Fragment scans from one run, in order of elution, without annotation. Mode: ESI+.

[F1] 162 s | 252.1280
234.9531 : 999
250.1211 : 385
193.0691 : 376
198.9318 : 329
216.9449 : 296
89.0599 : 255
219.0792 : 253
175.0562 : 219
199.0972 : 219
249.1196 : 219

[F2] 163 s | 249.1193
249.1166 : 999
227.1046 : 130
205.0890 : 71
189.0462 : 44
233.0692 : 42
183.0769 : 34
218.1006 : 33
187.0776 : 26
157.0673 : 25
161.0660 : 25

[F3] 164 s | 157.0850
157.0840 : 999
95.0870 : 147
105.0387 : 29
123.0778 : 19
111.9696 : 6

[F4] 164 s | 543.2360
497.2295 : 999
249.1166 : 429
498.2433 : 341
524.1421 : 189
120.0814 : 186
457.6674 : 176
541.1782 : 175
473.4648 : 155
498.4965 : 152
408.1001 : 144

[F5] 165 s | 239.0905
239.0913 : 999
133.0888 : 76
230.9294 : 70
223.1183 : 66
213.0661 : 61
222.7989 : 42
174.0765 : 37
208.0530 : 16

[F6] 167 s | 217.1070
217.1043 : 999
157.0827 : 131
135.0821 : 84
173.0847 : 75
133.0309 : 74
149.0283 : 69
175.9938 : 51
169.0653 : 50
198.9391 : 49
207.0544 : 46

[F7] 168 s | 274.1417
274.1393 : 999
193.0648 : 479
264.1355 : 257
219.0796 : 194
211.0509 : 135
175.0569 : 135
96.0276 : 132
89.0591 : 129
133.0911 : 128
263.1065 : 117

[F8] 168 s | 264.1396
264.1395 : 999
193.0646 : 705
191.0738 : 642
89.0661 : 565
176.0891 : 525
250.1028 : 438
207.0571 : 434
205.0874 : 402
253.0907 : 326
198.0959 : 316

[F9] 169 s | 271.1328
271.1318 : 999
249.1188 : 159
233.0685 : 66
253.1160 : 58
240.1073 : 33
251.0829 : 31
189.0440 : 29
252.9642 : 27
207.0526 : 26
234.9511 : 24

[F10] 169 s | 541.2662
541.2698 : 999
539.2739 : 396
181.0518 : 176
457.9438 : 123
526.9932 : 122
202.0246 : 107
138.0706 : 104
102.0557 : 102
539.3257 : 97
110.0761 : 94

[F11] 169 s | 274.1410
214.9772 : 999
255.0692 : 624
146.0739 : 617
156.1342 : 574
171.0938 : 574
254.0665 : 546
157.0851 : 524
217.0058 : 454
174.9810 : 404
232.9215 : 326

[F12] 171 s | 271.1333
252.1227 : 999
234.9508 : 871
255.0515 : 525
184.0844 : 521
241.3021 : 502
233.1633 : 497
218.0974 : 483
157.0870 : 464
229.0327 : 464
249.1166 : 464

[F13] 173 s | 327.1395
304.1355 : 999
251.0821 : 238
277.0994 : 222
189.0446 : 218
233.0688 : 194
321.1200 : 172
181.0486 : 156
203.0536 : 96
186.0367 : 85
242.9051 : 79

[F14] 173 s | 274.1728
133.0869 : 999
89.0604 : 640
177.1118 : 378
221.1395 : 198
134.0924 : 172
102.0686 : 170
265.1641 : 151
87.0463 : 137
272.1775 : 136
227.0319 : 131

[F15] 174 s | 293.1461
293.1450 : 999
271.1282 : 119
157.0840 : 113
249.1198 : 62
233.0657 : 58
160.0598 : 57
251.0787 : 52
189.0466 : 46
277.0959 : 42
196.0843 : 38

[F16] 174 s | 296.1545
296.1518 : 999
294.1412 : 199
243.9164 : 189
285.0933 : 177
249.1023 : 166
263.1081 : 147
133.1037 : 141
151.0395 : 127
219.0996 : 126
283.0930 : 123

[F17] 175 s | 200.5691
174.0614 : 999
169.0003 : 751
95.0808 : 733
174.9837 : 628
176.9687 : 437

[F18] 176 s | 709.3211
366.1591 : 999
437.2429 : 481
506.5993 : 403
294.1301 : 383
580.4709 : 373
257.0327 : 282
489.1194 : 275
661.7751 : 262
707.2853 : 262
337.1174 : 249

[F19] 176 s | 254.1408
234.9535 : 999
254.1394 : 957
192.1120 : 411
97.0291 : 313
198.9391 : 310
218.9194 : 300
198.9096 : 284
230.9261 : 284
125.1212 : 278
239.1512 : 264

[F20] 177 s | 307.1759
89.0607 : 999
133.0868 : 750
283.1758 : 359
177.1112 : 196
210.1134 : 172
305.1573 : 163
217.1042 : 131
90.0634 : 120
145.0865 : 117
166.0897 : 99

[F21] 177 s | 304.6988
133.0873 : 999
89.0599 : 628
177.1131 : 304
221.1405 : 287
191.0606 : 187
166.0805 : 169
91.0814 : 140
301.0653 : 138
214.1331 : 129
80.0542 : 128

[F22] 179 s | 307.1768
305.1539 : 999
293.0712 : 360
283.1792 : 331
295.0705 : 269
133.0846 : 237
287.1351 : 235
253.1157 : 211
261.0946 : 198
131.0407 : 188
181.0510 : 185

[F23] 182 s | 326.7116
89.0606 : 999
133.0855 : 683
177.1131 : 453
221.1397 : 225
318.1960 : 174
283.1739 : 148
134.0908 : 135
297.0999 : 127
318.7006 : 84
175.1030 : 78

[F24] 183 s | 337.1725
337.1697 : 999
89.0608 : 116
321.1231 : 104
335.6629 : 91
283.1794 : 87
133.0880 : 86
315.6621 : 85
191.0562 : 67
278.0996 : 65
175.0945 : 64

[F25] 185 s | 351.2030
133.0861 : 999
89.0601 : 708
177.1129 : 481
166.0909 : 398
188.1027 : 339
283.1765 : 193
232.1308 : 176
327.2021 : 138
310.0966 : 129
131.0685 : 119

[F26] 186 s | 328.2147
328.2110 : 999
214.1066 : 643
168.1046 : 324
310.0814 : 171
283.1354 : 126
309.0544 : 126
85.0289 : 125
194.1206 : 109
95.0804 : 106
215.1176 : 106

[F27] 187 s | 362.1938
362.1929 : 999
263.0833 : 124
245.0704 : 100
360.1797 : 98
89.0618 : 91
133.0892 : 70
209.8858 : 59
277.1115 : 59
188.1051 : 59
166.0887 : 58

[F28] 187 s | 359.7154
263.0797 : 999
89.0623 : 627
157.0832 : 443
188.1095 : 387
133.0865 : 365
158.1105 : 322
351.1925 : 288
210.1116 : 259
298.1728 : 259
292.3554 : 254

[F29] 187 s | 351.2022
89.0600 : 999
222.1454 : 624
157.0843 : 480
337.8029 : 457
311.1557 : 401
312.1664 : 394
169.1673 : 388
283.1747 : 384
237.0619 : 358
189.0832 : 325

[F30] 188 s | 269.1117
269.1122 : 999
260.1068 : 525
237.0992 : 405
246.1102 : 405
255.1111 : 269
264.1180 : 237
95.0860 : 212
247.1160 : 163
251.0788 : 158
250.9168 : 156

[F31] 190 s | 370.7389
133.0862 : 999
89.0598 : 601
177.1155 : 394
362.2198 : 288
221.1394 : 245
210.1154 : 173
283.1739 : 162
166.0894 : 108
239.1531 : 94
161.1174 : 82

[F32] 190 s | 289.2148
170.1539 : 999
289.2130 : 558
171.1574 : 107

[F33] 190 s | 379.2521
133.0877 : 999
233.0709 : 343
373.2155 : 321
359.6854 : 301
359.1892 : 289
188.0995 : 278
89.0601 : 272
210.1196 : 237
177.1156 : 193
362.7301 : 175

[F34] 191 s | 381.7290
133.0847 : 999
89.0609 : 902
177.1120 : 585
221.1408 : 204
283.1755 : 195
131.0713 : 178
199.1252 : 135
124.0820 : 132
155.0983 : 126
327.2127 : 114

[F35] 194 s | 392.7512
133.0861 : 999
89.0597 : 593
177.1167 : 559
350.1621 : 335
384.2327 : 297
199.1303 : 294
221.1426 : 224
166.1507 : 187
90.0626 : 179
283.1801 : 175

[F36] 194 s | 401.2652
233.0706 : 999
177.1149 : 992
374.3592 : 986
261.1358 : 979
133.0834 : 946
219.1260 : 906
174.0680 : 840
237.0641 : 840
189.0424 : 827
330.4017 : 767

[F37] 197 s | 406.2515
133.0864 : 999
89.0598 : 677
177.1124 : 517
199.1254 : 122
239.1489 : 87
155.0992 : 85
283.1769 : 60
117.0911 : 60
221.1355 : 56
134.0934 : 51

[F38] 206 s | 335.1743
333.0622 : 999
335.1700 : 623
89.0606 : 300
133.0893 : 279
233.0673 : 257
177.1121 : 227
284.1426 : 199
218.0978 : 180
196.0868 : 175
240.1129 : 169

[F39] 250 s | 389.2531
389.2516 : 999
387.2079 : 129
370.8726 : 48
368.8802 : 46
334.9835 : 44
373.1777 : 44
372.1852 : 42
212.0950 : 41
386.7438 : 41
223.1575 : 40

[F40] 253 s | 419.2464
419.2509 : 999
89.0625 : 319
195.1105 : 270
280.9434 : 220
103.0760 : 198
131.1060 : 192
117.0907 : 183
129.0925 : 176
353.3761 : 171
271.2030 : 156

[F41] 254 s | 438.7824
89.0598 : 999
438.7781 : 853
117.0917 : 845
147.1033 : 751
103.0758 : 640
133.0861 : 461
195.1085 : 386
241.1128 : 348
131.1020 : 331
224.1541 : 309

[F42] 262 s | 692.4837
692.4817 : 999
103.0759 : 162
147.1025 : 78
133.0836 : 62
607.0726 : 46
506.2855 : 44
209.1396 : 41
177.1104 : 39
150.1124 : 39
342.8340 : 37

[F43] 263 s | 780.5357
780.5313 : 999
103.0755 : 110
147.0992 : 65
179.1326 : 39
177.1131 : 36
104.0791 : 30
129.0983 : 29
616.2092 : 29
191.0774 : 28
157.0850 : 26

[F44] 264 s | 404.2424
103.0742 : 999
117.0931 : 500
401.7332 : 461
402.2378 : 339
89.0597 : 337
401.2331 : 324
177.1103 : 288
202.1146 : 282
210.9530 : 277
147.0984 : 265

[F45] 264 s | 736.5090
736.5117 : 999
453.3366 : 248
147.1015 : 202
317.2084 : 137
547.7977 : 123
676.6539 : 114
117.0897 : 111
404.8529 : 107
478.1039 : 107
173.1332 : 101

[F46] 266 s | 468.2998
103.0753 : 999
147.1020 : 622
117.0909 : 527
133.0868 : 313
177.1113 : 236
161.1182 : 219
89.0593 : 149
468.2950 : 134
134.0899 : 122
246.1456 : 122

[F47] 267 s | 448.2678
448.2651 : 999
103.0767 : 300
117.0916 : 201
147.0996 : 142
440.1903 : 139
89.0609 : 130
133.0877 : 110
445.7575 : 97
177.1110 : 71
446.2927 : 66

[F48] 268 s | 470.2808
470.2779 : 999
103.0775 : 285
161.1212 : 164
177.1115 : 162
117.0897 : 146
147.1016 : 121
131.1066 : 103
467.7862 : 97
165.1144 : 76
467.7647 : 61

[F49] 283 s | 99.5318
97.0284 : 999
88.0233 : 352
88.1041 : 76

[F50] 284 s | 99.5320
88.0243 : 999
91.0283 : 367
97.0260 : 46

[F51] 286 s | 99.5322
97.0319 : 999
80.9914 : 911
88.0234 : 903
80.8926 : 101
79.0768 : 57

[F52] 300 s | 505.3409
147.1014 : 999
370.8861 : 760
503.2945 : 657
177.1121 : 532
498.4962 : 490
396.7594 : 486
397.8379 : 486
425.2841 : 433
163.1165 : 429
149.0952 : 418

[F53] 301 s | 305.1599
305.1584 : 999
193.0148 : 79
184.0876 : 75
265.9157 : 75
196.9573 : 72
295.6865 : 70
128.9864 : 66
263.9070 : 65
288.9825 : 53
252.9083 : 49

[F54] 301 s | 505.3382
103.0751 : 999
147.1008 : 905
505.3355 : 899
133.0848 : 687
177.1129 : 421
89.0594 : 316
149.1000 : 247
221.1393 : 228
104.0785 : 227
161.1196 : 227

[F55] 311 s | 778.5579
778.5521 : 999
103.0744 : 96
117.0903 : 75
133.0867 : 44
311.2173 : 29
101.0580 : 29
131.1045 : 28
147.0990 : 25
191.1274 : 23
713.4299 : 22

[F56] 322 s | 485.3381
117.0920 : 999
103.0752 : 954
133.0863 : 824
147.1022 : 691
161.1159 : 457
177.1135 : 347
89.0598 : 321
131.1044 : 245
175.1334 : 184
104.0783 : 175

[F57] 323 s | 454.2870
454.2827 : 999
103.0761 : 124
161.1194 : 117
117.0908 : 97
451.7829 : 82
147.1041 : 78
213.1125 : 45
133.0878 : 36
451.2709 : 33
175.1305 : 33

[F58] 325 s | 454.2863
454.2825 : 999
103.0760 : 380
117.0908 : 265
133.0863 : 219
191.1306 : 185
147.1024 : 168
177.1127 : 157
89.0596 : 134
235.1520 : 130
205.1417 : 89

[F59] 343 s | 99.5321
90.5227 : 999
80.9955 : 798
88.0221 : 468

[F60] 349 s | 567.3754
117.0902 : 999
565.3221 : 839
147.1024 : 763
133.0864 : 535
103.0751 : 514
131.1080 : 493
216.1366 : 436
161.1202 : 388
205.1428 : 334
177.1129 : 316

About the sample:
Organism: Homo sapiens
Acquired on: maXis
Material: facial skin swab
Method: C18 reverse phase, ESI positive, maXis
Clinical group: healthy
Extract: ethanol-water 1:1
Data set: Shiseido skin samples
Keywords: skin, beauty products
Repository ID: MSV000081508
